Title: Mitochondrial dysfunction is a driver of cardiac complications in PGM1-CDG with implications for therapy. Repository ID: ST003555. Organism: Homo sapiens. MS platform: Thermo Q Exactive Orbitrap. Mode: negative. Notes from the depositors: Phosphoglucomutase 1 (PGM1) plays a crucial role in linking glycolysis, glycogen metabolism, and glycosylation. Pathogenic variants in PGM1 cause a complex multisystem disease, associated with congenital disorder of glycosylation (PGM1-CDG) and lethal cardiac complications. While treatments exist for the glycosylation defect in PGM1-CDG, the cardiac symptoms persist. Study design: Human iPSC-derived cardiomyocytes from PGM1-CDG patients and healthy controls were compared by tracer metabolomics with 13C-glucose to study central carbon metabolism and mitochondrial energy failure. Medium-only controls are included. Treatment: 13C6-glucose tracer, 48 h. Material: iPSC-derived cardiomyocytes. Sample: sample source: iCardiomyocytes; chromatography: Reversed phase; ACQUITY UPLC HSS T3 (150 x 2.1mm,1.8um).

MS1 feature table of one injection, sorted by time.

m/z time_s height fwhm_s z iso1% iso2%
275.010 2073 7.0e5 8 - - -
249.033 2073 6.0e5 10 - - -
235.017 2073 1.7e6 9 - - -
246.981 2073 1.5e6 9 1 6 -
221.002 2073 6.9e5 9 - - -
260.994 2073 5.6e5 6 - - -
112.986 2074 7.9e5 31 - - -
303.004 2074 2.0e6 8 1 7 -
317.020 2074 1.4e6 9 1 7 -
157.012 2074 7.2e5 23 - - -
288.989 2074 6.1e5 9 - - -
155.033 2074 5.1e5 29 - - -
291.043 2074 4.9e5 10 - - -
328.984 2074 4.8e5 8 - - -
248.997 2075 1.8e6 10 1 5 -
127.001 2076 1.1e7 8 - - -
276.991 2076 4.9e5 23 - - -
263.012 2077 7.8e6 10 1 6 1
345.015 2077 6.9e6 13 - - -
277.028 2077 2.7e6 13 1 8 -
330.999 2077 2.0e6 11 1 9 -
333.054 2077 1.1e6 15 - - -
359.030 2077 9.4e5 12 1 10 -
413.003 2077 9.3e5 12 - - -
385.008 2077 8.6e5 8 - - -
443.014 2077 6.9e5 9 1 13 -
583.023 2077 6.8e5 10 1 17 -
501.019 2077 6.4e5 8 - - -
441.034 2077 5.6e5 11 - - -
209.004 2077 3.2e6 27 - - -
485.024 2077 1.9e6 12 1 13 -
471.009 2077 5.0e5 12 - - -
497.061 2078 5.6e5 13 1 20 -
553.012 2078 5.1e5 11 1 20 -
346.018 2078 6.4e5 12 - - -
427.019 2079 2.9e6 13 - - -
567.028 2079 1.5e6 12 1 16 -
415.057 2079 8.9e5 13 1 13 -
403.021 2079 7.1e5 12 - - -
291.007 2079 5.0e6 20 1 8 2
373.010 2079 3.6e6 18 1 11 2
731.032 2079 6.4e5 10 - - -
509.023 2080 9.3e5 13 - - -
387.025 2081 1.6e7 16 1 12 -
469.030 2081 8.5e6 16 1 13 -
633.036 2081 1.6e6 14 - - -
649.030 2081 9.4e5 11 - - -
619.020 2081 6.1e5 14 1 17 -
551.033 2081 3.3e6 14 1 15 -
306.026 2081 2.8e6 18 - - -
715.038 2082 1.0e6 14 - - -
537.017 2084 1.0e6 16 - - -
307.026 2084 5.4e5 16 - - -
455.014 2084 1.8e6 17 - - -
143.021 2084 1.5e6 27 - - -
115.921 2085 1.7e7 2 - - -
87.045 2086 1.1e7 8 - - -
142.020 2086 7.4e6 13 1 2 -
141.020 2086 9.5e5 2 - - -
119.035 2087 3.1e6 85 - - -
127.001 2088 9.0e6 2 - - -
127.001 2089 8.8e6 14 - - -
141.021 2090 4.7e5 3 - - -
130.944 2091 8.6e6 9 - - -
87.045 2092 8.9e6 5 - - -
87.045 2095 9.0e6 4 - - -
320.996 2095 5.0e5 17 - - -
201.026 2097 7.7e6 4 - - -
365.031 2099 1.1e6 12 1 12 15
115.921 2099 1.6e7 7 - - -
130.944 2099 8.0e6 8 - - -
283.028 2100 2.8e6 15 1 13 14
447.035 2100 5.8e5 12 1 22 -
299.005 2101 9.9e5 4 - - -
201.026 2103 1.2e7 16 1 13 14
156.991 2103 1.5e6 46 1 5 -
399.979 2103 6.2e5 72 - - -
398.982 2103 5.6e5 41 1 12 37
481.983 2103 4.9e5 27 - - -
187.010 2104 9.4e5 18 1 7 -
202.029 2104 7.3e5 18 - - -
381.009 2106 5.1e5 25 - - -
221.958 2107 4.8e5 8 - - -
116.929 2108 3.8e6 24 - - -
119.035 2109 3.3e6 15 - - -
159.939 2109 6.5e5 45 - - -
345.996 2109 5.3e5 28 - - -
87.045 2111 7.2e6 11 - - -
299.006 2111 2.3e6 32 1 8 -
235.999 2111 2.0e6 25 - - -
303.986 2112 5.6e5 29 1 8 -
202.987 2114 1.3e6 39 - - -
230.980 2114 1.2e6 30 - - -
314.978 2114 1.7e6 29 - - -
263.993 2116 6.8e6 26 1 8 -
291.988 2116 1.6e6 28 1 8 -
218.960 2116 1.0e6 28 1 8 -
189.980 2116 5.7e5 32 - - -
231.978 2116 8.4e5 27 1 6 -
221.983 2117 4.2e6 25 1 6 2
201.958 2117 6.0e5 35 - - -
390.964 2119 4.9e5 22 1 13 103
249.978 2120 5.1e6 28 - - -
207.968 2120 2.6e6 28 1 5 -
235.963 2120 7.3e5 26 1 12 -
103.920 2120 4.7e5 25 - - -
115.921 2122 8.7e6 6 - - -
87.045 2125 6.4e6 14 - - -
236.971 2126 7.1e6 22 - - -
119.035 2126 3.2e6 7 - - -
393.963 2126 8.5e5 48 - - -
87.045 2133 5.7e6 9 - - -
116.929 2137 4.6e6 23 - - -
115.921 2140 1.0e7 4 - - -
119.035 2140 2.8e6 2 - - -
119.035 2143 2.9e6 2 - - -
87.045 2143 4.8e6 4 - - -
119.035 2145 2.9e6 3 - - -
116.929 2146 5.0e6 4 - - -
130.944 2146 4.7e6 8 1 1 -
115.921 2148 1.1e7 4 - - -
116.929 2152 4.8e6 5 - - -
87.045 2152 4.7e6 4 - - -
130.944 2153 4.9e6 12 - - -
115.921 2154 1.1e7 28 - - -
236.971 2154 7.9e6 41 - - -
217.003 2154 7.1e6 48 - - -
116.929 2154 5.2e6 5 - - -
87.045 2154 4.9e6 5 - - -
119.035 2155 3.8e6 9 - - -
119.035 2160 3.4e6 5 - - -
119.035 2165 3.1e6 5 - - -
130.944 2166 4.6e6 7 - - -
87.045 2168 4.5e6 2 - - -
87.045 2171 4.4e6 5 - - -
130.944 2175 4.5e6 9 - - -
235.979 2175 5.9e5 4 - - -
116.929 2179 6.0e6 4 - - -
119.035 2180 2.9e6 4 - - -
236.971 2180 8.0e6 6 - - -
221.958 2180 2.2e6 71 - - -
115.921 2184 7.8e6 3 - - -
236.971 2185 8.0e6 17 - - -
119.035 2189 3.3e6 8 - - -
116.929 2190 6.0e6 12 - - -
116.929 2193 6.1e6 5 - - -
119.035 2194 3.2e6 5 - - -
87.045 2195 3.8e6 8 - - -
116.929 2196 5.7e6 3 - - -
141.017 2196 1.6e7 9 - - -
130.944 2197 4.0e6 2 - - -
119.035 2198 3.0e6 5 - - -
116.929 2199 6.8e6 4 - - -
141.017 2204 1.5e7 8 - - -
236.971 2204 8.5e6 11 - - -
116.929 2204 7.1e6 11 - - -
221.958 2204 2.3e6 14 - - -
130.944 2205 3.9e6 16 - - -
119.035 2205 3.5e6 8 - - -
141.017 2210 1.4e7 9 - - -
119.035 2212 3.3e6 4 - - -
